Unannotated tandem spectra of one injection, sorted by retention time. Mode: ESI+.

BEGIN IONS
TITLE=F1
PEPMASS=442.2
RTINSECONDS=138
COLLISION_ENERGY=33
393.0 5
392.0 59
371.9 6
335.6 33
334.8 100
291.4 10
284.6 11
234.3 7
216.2 25
163.0 10
END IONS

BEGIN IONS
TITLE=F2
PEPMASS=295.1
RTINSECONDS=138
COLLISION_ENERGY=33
277.0 36
276.1 9
261.6 49
251.1 10
250.3 13
232.6 7
223.7 100
193.1 11
123.1 5
END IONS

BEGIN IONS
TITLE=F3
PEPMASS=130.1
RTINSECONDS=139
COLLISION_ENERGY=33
130.1 100
74.0 2
END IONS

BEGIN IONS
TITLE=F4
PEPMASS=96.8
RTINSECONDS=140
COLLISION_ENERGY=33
96.9 100
95.8 61
END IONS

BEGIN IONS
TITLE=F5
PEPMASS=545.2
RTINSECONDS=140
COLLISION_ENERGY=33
528.0 60
492.0 6
366.1 100
348.2 28
330.2 40
END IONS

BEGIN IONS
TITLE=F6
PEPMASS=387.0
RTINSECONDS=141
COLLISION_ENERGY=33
370.0 4
351.9 100
351.2 16
190.0 41
173.9 21
END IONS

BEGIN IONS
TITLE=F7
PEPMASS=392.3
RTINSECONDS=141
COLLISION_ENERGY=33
375.2 17
374.2 100
149.0 6
END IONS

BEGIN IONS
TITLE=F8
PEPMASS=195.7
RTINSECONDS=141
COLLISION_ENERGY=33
181.6 5
178.1 5
177.2 5
163.9 100
163.0 16
END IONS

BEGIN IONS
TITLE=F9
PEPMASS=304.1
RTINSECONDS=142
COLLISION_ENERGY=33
286.8 100
199.1 18
END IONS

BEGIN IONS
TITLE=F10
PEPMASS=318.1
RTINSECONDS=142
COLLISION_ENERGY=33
300.8 73
265.0 100
247.1 56
229.0 31
205.0 65
187.0 15
180.0 6
179.1 5
120.9 5
END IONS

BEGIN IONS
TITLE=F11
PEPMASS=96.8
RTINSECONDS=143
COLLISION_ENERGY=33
96.9 100
95.8 65
END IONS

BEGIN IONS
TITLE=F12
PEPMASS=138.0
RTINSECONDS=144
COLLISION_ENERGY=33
119.9 100
END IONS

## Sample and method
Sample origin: Nicotiana tabacum
Sample: strain: White Burley; material: leaf; method: LC-MS positive ion mode, Thermo LTQ
Dataset: M-CMV infected Nicotiana tabacum
